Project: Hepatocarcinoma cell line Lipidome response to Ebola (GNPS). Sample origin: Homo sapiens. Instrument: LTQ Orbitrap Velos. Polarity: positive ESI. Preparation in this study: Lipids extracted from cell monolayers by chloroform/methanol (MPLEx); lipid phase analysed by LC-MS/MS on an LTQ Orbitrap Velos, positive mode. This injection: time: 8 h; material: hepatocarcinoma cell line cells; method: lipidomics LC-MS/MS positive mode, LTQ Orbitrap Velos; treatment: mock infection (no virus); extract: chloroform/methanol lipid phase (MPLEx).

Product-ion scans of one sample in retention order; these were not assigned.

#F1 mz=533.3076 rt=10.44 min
{213.225,5 253.216,6 255.270,5 289.230,6 291.247,5 327.357,6 343.229,9 347.274,6 361.308,5 363.254,5 375.132,7 389.281,7 401.311,9 403.185,27 405.194,5 413.208,7 419.399,5 429.271,4 431.396,5 433.411,5 445.437,15 457.315,5 459.273,6 469.383,5 471.549,5 473.307,33 475.410,19 489.362,5 497.489,16 498.442,10 514.608,29 515.441,100 516.373,37 521.860,5 524.899,43 525.557,7}

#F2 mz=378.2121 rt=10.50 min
{97.049,49 99.018,74 113.041,42 115.019,45 123.089,45 127.163,8 131.085,10 137.163,12 139.144,9 141.061,40 142.131,12 151.070,9 153.173,8 155.134,18 155.848,7 157.132,32 159.181,15 171.149,14 177.219,7 181.197,10 183.206,10 221.179,7 231.105,13 248.160,51 290.264,13 317.310,7 318.142,15 320.352,9 327.263,9 331.229,9 332.328,17 336.340,10 343.238,28 359.305,16 360.304,100 361.227,88}

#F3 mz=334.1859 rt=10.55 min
{99.128,24 101.098,21 113.094,20 115.074,19 123.083,13 124.085,6 125.116,6 129.059,4 139.169,6 141.115,22 143.046,5 149.177,19 151.019,6 153.094,4 167.171,14 169.164,37 171.188,20 188.204,4 204.171,10 215.161,4 218.972,4 241.295,6 243.062,8 247.230,4 256.203,4 257.248,10 259.321,6 267.219,4 274.258,11 276.242,7 288.208,4 292.340,9 298.211,7 299.252,9 316.205,74 317.186,100}

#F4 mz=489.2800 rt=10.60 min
{109.132,3 137.142,3 170.167,3 209.209,5 249.082,3 255.060,3 265.133,3 293.248,3 297.193,3 313.345,4 317.233,6 357.237,4 359.296,13 368.103,3 371.340,4 375.157,3 377.121,10 387.306,5 389.351,5 395.384,3 401.230,24 403.436,3 413.437,4 415.316,6 429.229,25 431.278,14 433.312,9 443.293,13 445.399,5 453.308,7 454.292,10 461.561,4 471.376,100 472.400,35 480.819,46 481.435,8}

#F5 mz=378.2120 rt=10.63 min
{97.079,44 99.038,51 101.099,23 109.109,20 111.140,29 113.113,50 115.106,44 123.097,19 124.149,8 125.156,7 129.150,4 131.147,5 139.108,13 141.134,33 142.123,10 153.181,6 155.189,6 157.004,39 159.104,8 177.209,6 227.102,7 231.260,7 248.118,48 278.228,7 281.060,7 287.328,5 304.278,8 315.223,9 318.092,18 320.154,7 323.245,5 327.291,5 343.240,28 359.670,17 360.409,100 361.199,56}

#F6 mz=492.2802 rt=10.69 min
{111.098,17 113.092,21 123.135,25 131.136,8 141.107,9 157.077,17 169.141,7 180.967,12 213.163,7 231.231,9 245.139,8 248.131,8 319.202,10 345.168,7 361.657,13 362.316,36 380.122,7 403.408,18 404.306,9 415.162,9 417.217,7 418.384,7 425.285,8 429.368,18 430.661,9 432.230,47 434.390,7 439.245,7 446.368,9 447.656,8 456.538,19 457.309,28 473.422,53 474.383,100 475.348,64 483.355,12}

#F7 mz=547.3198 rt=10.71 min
{123.157,7 205.226,3 229.185,4 237.169,5 239.203,3 289.222,4 293.250,4 303.219,5 311.232,5 319.299,3 345.186,4 357.227,6 363.774,3 373.171,3 375.260,4 417.189,27 427.173,5 445.446,3 447.367,6 449.215,5 453.315,4 459.322,8 471.270,3 473.427,5 483.224,4 485.502,8 487.345,18 489.203,14 501.444,5 503.420,5 511.312,9 512.371,11 515.366,4 529.290,100 530.344,62 532.257,3}

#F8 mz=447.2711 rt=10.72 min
{85.106,5 97.081,12 99.047,18 101.118,7 109.095,12 111.120,5 113.081,16 115.049,16 123.008,16 125.059,8 141.012,20 142.133,12 151.111,6 155.119,6 157.093,13 165.166,6 169.067,26 181.191,7 187.207,8 204.071,12 229.076,7 289.194,14 290.217,15 301.215,7 318.254,40 360.341,5 371.250,15 381.359,6 397.284,8 402.430,6 403.290,6 412.207,6 413.202,28 429.432,28 430.320,42 431.247,100}

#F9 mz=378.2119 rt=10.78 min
{85.086,12 93.103,7 97.135,44 99.113,59 101.094,27 111.090,38 113.111,36 115.092,58 123.046,43 131.104,8 139.158,12 141.071,23 142.112,17 151.106,9 155.107,13 157.139,47 171.136,14 173.010,7 179.117,8 181.199,8 195.195,14 231.160,18 248.204,46 285.156,9 290.244,14 301.163,8 311.314,9 318.152,22 319.297,11 320.289,11 321.266,10 343.292,9 359.268,20 360.315,100 361.236,67 362.436,7}

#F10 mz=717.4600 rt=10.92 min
{191.111,9 410.181,3 532.187,7 588.336,3 644.355,32 698.806,3 699.884,16 700.493,100}

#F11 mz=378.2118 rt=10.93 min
{93.128,7 97.075,40 99.071,85 109.140,18 111.063,31 113.050,51 115.086,41 123.032,40 137.142,8 139.079,15 141.123,39 142.113,24 151.182,10 155.134,14 157.142,38 159.203,8 171.182,20 183.035,14 215.124,9 231.040,10 243.235,11 246.212,11 248.202,39 266.159,9 285.093,8 290.222,13 300.227,9 304.313,9 318.128,12 320.302,9 321.960,8 331.944,9 343.165,32 359.243,11 360.293,91 361.282,100}

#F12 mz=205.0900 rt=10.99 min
{123.111,11 133.057,4 135.163,23 142.961,4 144.973,5 147.151,11 149.159,100 159.160,11 161.135,12 163.165,26 163.917,4 177.193,25 187.112,70 188.161,2}
